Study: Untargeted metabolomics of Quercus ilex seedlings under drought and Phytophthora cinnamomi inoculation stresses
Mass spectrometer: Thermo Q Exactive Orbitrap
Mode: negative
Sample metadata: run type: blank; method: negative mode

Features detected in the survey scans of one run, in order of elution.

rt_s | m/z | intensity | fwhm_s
784 | 576.8627 | 1.2e6 | 43
784 | 362.9017 | 1.1e6 | 20
784 | 514.8412 | 1.0e6 | 11
784 | 136.8629 | 1.0e6 | 12
784 | 458.8367 | 8.5e5 | 52
784 | 288.9360 | 4.1e5 | 13
784 | 436.8549 | 3.6e5 | 14
784 | 130.9657 | 3.5e5 | 16
784 | 734.7683 | 2.4e5 | 8
784 | 578.7959 | 2.4e5 | 18
784 | 317.8997 | 2.0e5 | 25
784 | 660.8233 | 1.8e5 | 11
784 | 160.9763 | 2.3e6 | 144
784 | 192.9285 | 9.1e5 | 453
784 | 112.4211 | 6.9e5 | 3
784 | 392.8553 | 2.9e5 | 11
784 | 172.9292 | 2.2e5 | 15
784 | 802.7559 | 2.1e5 | 7
784 | 598.7970 | 2.0e5 | 2
784 | 181.0715 | 1.8e5 | 9
784 | 146.9232 | 6.4e5 | 101
784 | 530.8654 | 3.2e5 | 30
784 | 706.8201 | 3.0e5 | 9
784 | 400.9086 | 2.8e5 | 102
784 | 650.7645 | 1.8e5 | 8
785 | 440.8881 | 2.1e6 | 10
785 | 146.9972 | 4.7e5 | 56
785 | 332.9214 | 3.5e5 | 21
785 | 656.7825 | 3.3e5 | 11
785 | 219.9511 | 2.5e5 | 21
785 | 666.7817 | 2.5e5 | 10
785 | 600.7781 | 1.9e5 | 10
785 | 187.9415 | 1.5e5 | 2
785 | 532.7910 | 1.5e5 | 4
785 | 372.9007 | 2.3e6 | 10
785 | 134.8649 | 1.8e6 | 14
785 | 378.8665 | 1.2e6 | 12
785 | 394.8901 | 7.4e5 | 171
785 | 176.9599 | 5.2e5 | 12
785 | 112.9717 | 4.7e5 | 3
785 | 638.8330 | 4.1e5 | 10
785 | 508.8240 | 3.1e5 | 9
785 | 592.8363 | 2.6e5 | 13
785 | 362.8896 | 1.8e5 | 8
785 | 230.9199 | 1.8e5 | 13
785 | 394.8524 | 1.8e5 | 8
785 | 252.9020 | 1.7e5 | 3
785 | 390.8495 | 1.2e6 | 22
785 | 404.8826 | 6.1e5 | 9
785 | 462.8787 | 4.6e5 | 15
785 | 194.9239 | 3.9e5 | 118
785 | 148.9186 | 3.1e5 | 44
785 | 356.9233 | 2.9e5 | 29
785 | 177.9566 | 2.3e5 | 12
785 | 170.9103 | 2.0e5 | 28
785 | 572.7791 | 1.9e5 | 10
785 | 412.8460 | 1.6e5 | 2
785 | 538.8589 | 1.5e5 | 3
785 | 304.9134 | 3.1e6 | 12
785 | 446.8542 | 1.4e6 | 10
785 | 368.8674 | 1.0e6 | 17
785 | 178.9487 | 8.5e5 | 18
785 | 326.9031 | 6.8e5 | 15
785 | 520.8068 | 5.2e5 | 12
785 | 502.8587 | 4.1e5 | 9
785 | 184.9567 | 3.8e5 | 18
785 | 576.8120 | 3.0e5 | 9
785 | 174.9480 | 2.8e5 | 13
785 | 530.8149 | 2.3e5 | 9
785 | 138.8599 | 1.8e5 | 15
785 | 101.9412 | 1.6e5 | 5
786 | 402.8838 | 1.2e6 | 114
786 | 310.8794 | 1.1e6 | 13
786 | 112.4219 | 3.9e5 | 4
786 | 524.8487 | 2.8e5 | 9
786 | 174.9635 | 2.8e5 | 6
786 | 582.7779 | 2.3e5 | 9
786 | 334.8691 | 2.2e5 | 23
786 | 441.8915 | 2.0e5 | 11
786 | 334.8969 | 1.0e6 | 12
786 | 570.8455 | 4.2e5 | 9
786 | 468.8464 | 3.4e5 | 11
786 | 472.8684 | 2.3e5 | 10
786 | 97.4221 | 1.6e5 | 3
786 | 294.9143 | 2.6e6 | 18
786 | 112.4195 | 1.0e6 | 1
786 | 322.8622 | 6.6e5 | 15
786 | 210.8837 | 5.2e5 | 11
786 | 211.9178 | 3.5e5 | 9
786 | 100.9140 | 2.8e5 | 8
786 | 538.8078 | 2.6e5 | 10
786 | 305.9168 | 2.3e5 | 10
786 | 146.9610 | 2.2e5 | 18
786 | 434.8713 | 2.2e5 | 7
786 | 173.9092 | 2.1e5 | 47
786 | 143.9516 | 2.0e5 | 12
786 | 390.8737 | 1.7e5 | 4
787 | 158.9281 | 6.8e5 | 5
787 | 336.8947 | 4.7e5 | 13
787 | 256.8809 | 4.3e5 | 11
